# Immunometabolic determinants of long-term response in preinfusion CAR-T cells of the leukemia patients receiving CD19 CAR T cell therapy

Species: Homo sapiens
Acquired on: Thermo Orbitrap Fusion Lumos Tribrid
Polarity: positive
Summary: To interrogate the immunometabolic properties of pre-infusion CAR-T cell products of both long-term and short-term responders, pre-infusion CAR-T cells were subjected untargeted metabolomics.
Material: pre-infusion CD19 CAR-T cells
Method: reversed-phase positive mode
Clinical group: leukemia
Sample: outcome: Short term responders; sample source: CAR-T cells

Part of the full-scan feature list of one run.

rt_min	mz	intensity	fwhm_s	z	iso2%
11.60	854.4065	5.3e5	22	1	-
11.60	214.1087	4.7e5	10	-	-
11.60	776.2325	3.9e5	4	-	-
11.60	147.0666	3.4e5	2	-	-
11.60	139.0745	3.2e5	7	-	-
11.60	758.2220	2.8e5	18	-	-
11.60	759.2230	2.5e5	18	-	-
11.60	124.0920	2.0e5	12	-	-
11.60	282.1462	1.8e5	10	-	-
11.60	1149.3234	1.8e5	3	-	-
11.60	125.0946	1.7e5	3	-	-
11.60	342.2643	1.5e5	15	-	-
11.63	355.0701	5.8e5	8	-	-
11.64	111.0915	1.3e6	5	-	-
11.64	429.0890	3.7e5	6	1	-
11.64	445.1203	3.2e5	7	1	24
11.64	248.0589	1.5e5	5	-	-
11.65	203.1038	4.2e5	3	-	-
11.65	168.0767	1.9e5	13	-	-
11.65	202.0888	1.8e5	6	-	-
11.65	615.4561	1.7e5	4	2	-
11.66	178.2835	5.3e5	3	-	-
11.66	856.4061	2.8e5	19	-	-
11.66	1147.3270	2.7e5	14	1	-
11.66	779.2307	1.6e5	48	-	-
11.67	124.0523	4.7e5	11	-	-
11.68	929.4262	2.2e5	22	-	-
11.68	593.4424	1.5e5	4	-	-
11.71	178.2837	4.8e5	4	-	-
11.72	140.0817	1.2e6	5	-	-
11.72	179.0928	5.7e5	6	-	-
11.72	183.0878	2.5e5	6	-	-
11.72	571.4298	1.8e5	4	-	-
11.72	112.0868	1.3e6	8	-	-
11.73	111.0915	1.5e6	4	-	-
11.73	486.4523	4.3e5	2	-	-
11.73	131.0814	2.2e5	5	-	-
11.73	147.0666	1.5e5	6	-	-
11.74	124.0523	5.5e5	3	-	-
11.74	153.0909	1.6e5	18	-	-
11.74	376.2331	1.5e5	12	-	-
11.75	269.2487	6.6e5	6	-	-
11.75	137.0821	6.5e5	5	-	-
11.76	781.3894	2.8e5	22	-	-
11.76	121.0634	2.2e5	6	-	-
11.76	1146.3258	2.0e5	13	-	-
11.79	192.9445	1.6e5	12	-	-
11.81	226.0123	1.6e5	12	-	-
11.81	565.5671	1.0e6	11	1	-
11.81	123.0803	5.2e5	11	-	-
11.81	780.3880	3.6e5	43	-	-
11.81	277.9221	2.6e5	11	-	-
11.81	930.4250	2.0e5	9	-	-
11.82	343.1316	4.4e5	7	-	-
11.82	894.8068	1.5e5	9	-	-
11.83	512.4682	1.1e6	5	1	-
11.83	140.0817	9.4e5	5	-	-
11.83	200.0931	2.8e5	3	-	-
11.85	892.7953	5.7e5	12	-	-
11.85	483.4058	4.9e5	3	-	-
11.85	891.7837	3.2e5	8	-	-
11.85	284.2404	2.8e5	3	-	-
11.85	632.6343	2.3e5	11	1	-
11.85	1149.0717	2.1e5	13	-	-
11.85	475.2975	2.0e5	12	-	-
11.85	591.4987	1.6e5	10	-	-
11.88	836.7710	1.8e5	7	1	-
11.89	744.5543	1.1e6	12	1	-
11.89	575.5038	1.1e6	9	1	-
11.89	910.8068	6.7e5	19	1	26
11.89	767.5405	5.8e5	8	-	-
11.89	551.5038	5.2e5	11	1	-
11.89	549.4882	4.0e5	10	1	-
11.89	890.7803	4.0e5	12	-	-
11.89	867.5439	3.9e5	8	1	-
11.89	865.5289	3.4e5	9	1	-
11.89	893.7988	3.4e5	12	-	-
11.89	685.2041	2.5e5	14	-	-
11.89	617.5140	2.4e5	8	-	-
11.89	918.8108	2.4e5	13	-	-
11.89	928.7719	2.1e5	9	1	-
11.89	936.8225	2.0e5	10	-	-
11.89	938.8377	2.0e5	16	-	-
11.89	789.5246	2.0e5	9	-	-
11.89	282.2792	1.9e5	11	-	-
11.89	250.9031	1.8e5	8	-	-
11.89	339.2895	1.7e5	12	-	-
11.89	864.7638	1.6e5	12	-	-
11.89	638.6566	1.6e5	6	-	-
11.89	895.5750	1.6e5	7	-	-
11.89	335.8808	1.5e5	5	-	-
11.90	601.5196	9.9e5	10	1	-
11.90	107.9667	7.8e5	13	-	-
11.90	898.7858	7.6e5	10	1	-
11.90	792.5529	7.1e5	8	1	-
11.90	801.6840	7.1e5	10	1	-
11.90	610.1846	6.5e5	20	-	-
11.90	752.5591	6.2e5	9	1	-
11.90	750.5436	6.0e5	10	1	-
11.90	846.7550	5.0e5	9	1	-
11.90	736.5425	3.0e5	14	1	-
11.90	719.5423	2.3e5	11	-	-
11.90	147.1128	2.2e5	74	-	-
11.90	776.5566	2.1e5	9	-	-
11.90	599.5042	2.1e5	12	-	-
11.90	862.7863	2.0e5	10	1	-
11.90	260.9319	1.7e5	4	-	-
11.90	743.5419	1.6e5	12	-	-
11.91	768.5524	8.3e5	12	-	-
11.91	822.7550	6.5e5	9	1	-
11.91	794.5670	4.5e5	12	1	-
11.91	878.6994	4.4e5	12	-	-
11.91	791.6261	3.9e5	12	-	-
11.91	748.5280	3.6e5	8	-	-
11.91	858.7683	3.0e5	12	-	-
11.91	724.5284	2.9e5	13	-	-
11.91	684.2032	2.9e5	20	-	-
11.91	786.6530	2.6e5	11	-	-
11.91	857.7602	2.5e5	11	-	-
11.91	764.5215	2.3e5	12	-	-
11.91	882.7610	2.2e5	11	1	-
11.91	771.5719	2.2e5	9	-	-
11.91	818.6051	1.8e5	6	-	-
11.91	764.6027	1.8e5	9	-	-
11.91	815.5392	1.7e5	6	1	-
11.91	920.8252	1.6e5	11	-	-
11.91	651.5354	1.6e5	5	-	-
11.92	731.6069	2.9e5	12	-	-
11.92	610.6248	2.4e5	10	-	-
11.92	619.5296	2.0e5	15	-	-
11.93	774.6009	1.3e6	12	-	-
11.93	178.2853	9.6e5	6	-	-
11.93	766.5373	9.4e5	11	-	-
11.93	357.1473	8.6e5	4	1	-
11.93	800.6157	3.9e5	10	-	-
11.93	123.0804	3.5e5	6	-	-
11.93	773.6559	3.4e5	11	-	-
11.93	795.6086	3.0e5	8	-	-
11.93	371.1629	2.5e5	4	-	-
11.93	758.5052	2.2e5	3	-	-
11.93	686.2022	1.9e5	15	-	-
11.94	243.9418	1.0e6	6	-	-
11.94	536.1658	1.0e6	23	1	34
11.94	787.6688	7.7e5	11	1	-
11.94	118.0861	6.5e5	10	-	-
11.94	790.5362	5.3e5	9	1	-
11.94	774.5411	4.2e5	9	1	-
11.94	814.5359	2.9e5	9	-	-
11.94	771.5142	2.9e5	10	-	-
11.94	800.6719	2.8e5	11	-	-
11.94	311.9293	2.7e5	7	-	-
11.94	612.1830	2.6e5	17	-	-
11.94	524.2750	2.5e5	6	-	-
11.94	175.9542	2.2e5	5	-	-
11.94	625.5191	2.2e5	11	-	-
11.94	284.9103	1.6e5	8	-	-
11.94	482.3244	1.5e5	8	-	-
11.95	216.9227	8.0e5	6	-	-
11.95	612.6286	5.8e5	7	-	-
11.95	788.5212	4.4e5	8	-	-
11.95	742.5383	3.3e5	9	-	-
11.95	740.5228	2.8e5	12	1	-
11.95	379.9167	2.7e5	6	-	-
11.95	770.5082	2.6e5	6	-	-
11.95	812.5195	2.5e5	7	-	-
11.95	788.6670	2.3e5	10	-	-
11.95	740.5581	2.2e5	9	-	-
11.95	937.5759	2.1e5	5	-	-
11.95	794.5044	2.0e5	9	-	-
11.95	778.5743	1.8e5	14	-	-
11.95	727.6315	1.6e5	10	-	-
11.95	544.3400	1.5e5	6	-	-
11.96	933.5435	1.1e6	3	1	27
11.96	837.6816	1.1e6	8	1	14
11.96	814.6873	1.0e6	11	-	-
11.96	642.6661	1.0e6	8	-	-
11.96	627.5350	9.7e5	6	1	-
11.96	605.5501	9.4e5	7	1	-
11.96	178.2825	8.5e5	3	-	-
11.96	909.5452	8.3e5	3	1	-
11.96	906.6061	7.8e5	6	1	-
11.96	796.5837	6.9e5	12	-	-
11.96	115.1229	6.5e5	7	-	-
11.96	769.5562	5.1e5	11	-	-
11.96	887.5621	4.9e5	5	1	-
11.96	613.6398	4.9e5	6	-	-
11.96	885.5462	4.6e5	4	-	-
11.96	770.5670	4.1e5	10	-	-
11.96	931.5289	4.0e5	5	1	-
11.96	902.6754	4.0e5	4	-	-
11.96	772.5236	4.0e5	8	-	-
11.96	828.5516	3.9e5	8	-	-
11.96	930.6977	3.9e5	6	-	-
11.96	502.2932	3.7e5	10	-	-
11.96	655.5667	3.6e5	6	1	-
11.96	528.3089	3.4e5	9	-	-
11.96	734.6001	3.4e5	3	-	-
11.96	855.5721	3.3e5	9	-	-
11.96	218.9197	3.2e5	5	-	-
11.96	729.6473	3.2e5	7	-	-
